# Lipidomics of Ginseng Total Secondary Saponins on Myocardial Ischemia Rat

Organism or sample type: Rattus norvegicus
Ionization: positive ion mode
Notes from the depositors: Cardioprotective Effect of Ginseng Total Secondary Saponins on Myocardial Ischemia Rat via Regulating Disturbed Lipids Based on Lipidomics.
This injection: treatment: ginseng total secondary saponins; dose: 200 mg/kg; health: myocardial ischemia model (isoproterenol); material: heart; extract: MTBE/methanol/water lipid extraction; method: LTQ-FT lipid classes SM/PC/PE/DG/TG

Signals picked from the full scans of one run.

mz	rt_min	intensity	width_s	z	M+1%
470.421	10.27	4.1e3	5	-	-
448.290	10.27	3.0e3	5	-	-
731.437	10.29	5.6e3	5	-	-
712.245	10.30	4.4e3	11	-	-
414.270	10.60	3.1e3	8	-	-
420.259	10.74	5.6e3	5	-	-
589.426	10.79	5.1e3	6	-	-
407.352	10.85	4.7e3	8	-	-
789.619	14.49	5.8e3	14	-	-
814.535	14.54	4.4e3	11	-	-
875.788	16.83	4.9e3	6	-	-
906.683	17.20	5.7e3	17	-	-
877.804	17.26	5.7e3	5	-	-
893.834	17.43	4.7e3	10	-	-
760.585	17.47	5.3e3	11	-	-
902.818	17.53	4.8e3	6	-	-
816.583	17.59	3.7e3	7	-	-
905.836	17.61	4.5e3	6	-	-
758.569	17.64	5.8e3	9	-	-
793.556	17.66	4.7e3	15	-	-
681.517	17.66	3.8e3	8	-	-
681.516	18.16	4.2e3	8	-	-
894.847	18.21	5.6e3	10	-	-
768.553	18.59	5.1e3	12	-	-
816.583	18.62	5.7e3	15	-	-
792.553	18.81	4.1e3	11	-	-
813.657	18.92	5.4e3	29	-	-
794.600	19.00	5.4e3	10	-	-
922.879	19.03	5.3e3	7	-	-
815.490	19.05	4.5e3	15	-	-
928.665	19.05	4.2e3	13	-	-
697.539	19.07	3.6e3	7	-	-
816.584	19.18	4.8e3	25	-	-
804.545	19.27	4.4e3	8	-	-
792.552	19.32	4.3e3	18	-	-
936.893	19.46	4.0e3	6	-	-
681.518	19.56	5.8e3	16	-	-
794.601	19.67	5.8e3	8	-	-
813.658	19.69	5.5e3	28	-	-
905.679	19.69	5.1e3	13	-	-
804.545	19.82	5.4e3	15	-	-
815.491	19.85	5.0e3	31	-	-
454.293	19.93	4.6e3	13	-	-
681.518	19.96	4.1e3	9	-	-
794.601	20.02	5.7e3	8	-	-
810.600	20.06	4.4e3	19	-	-
813.658	20.30	4.7e3	7	-	-
697.542	20.30	3.2e3	9	-	-
804.544	20.33	4.9e3	9	-	-
810.600	20.33	3.6e3	17	-	-
717.466	20.42	3.9e3	5	-	-
638.571	20.49	4.2e3	6	-	-
717.467	20.65	3.9e3	15	-	-
810.600	20.68	3.5e3	9	-	-
404.235	20.79	2.9e3	10	-	-
430.243	20.81	2.6e3	12	-	-
794.601	20.94	5.0e3	29	-	-
815.490	21.28	4.5e3	43	-	-
804.546	21.29	4.0e3	5	-	-
905.678	21.36	4.5e3	14	-	-
815.491	21.76	3.8e3	16	-	-
414.270	21.76	2.8e3	4	-	-
463.318	21.84	4.1e3	9	-	-
804.545	21.89	5.2e3	23	-	-
905.680	22.02	3.6e3	7	-	-
794.601	22.14	5.8e3	32	-	-
905.678	22.32	4.4e3	16	-	-
681.518	22.40	4.0e3	12	-	-
810.625	22.42	4.6e3	16	-	-
815.490	22.45	4.4e3	29	-	-
812.653	22.61	4.5e3	13	-	-
717.466	22.63	3.6e3	15	-	-
426.218	22.68	5.3e3	15	-	-
819.515	22.71	2.9e3	13	-	-
426.218	22.95	3.0e3	14	-	-
812.654	22.97	4.5e3	14	-	-
638.571	23.10	2.6e3	10	-	-
679.490	23.10	2.6e3	12	-	-
454.293	23.18	5.0e3	5	-	-
679.486	23.37	1.8e3	10	-	-
681.518	23.39	4.9e3	9	-	-
905.677	23.44	5.0e3	12	-	-
454.292	23.46	5.5e3	13	-	-
794.602	23.50	3.9e3	22	-	-
717.466	23.50	2.8e3	12	-	-
447.344	23.54	3.6e3	11	-	-
447.344	23.79	2.5e3	6	-	-
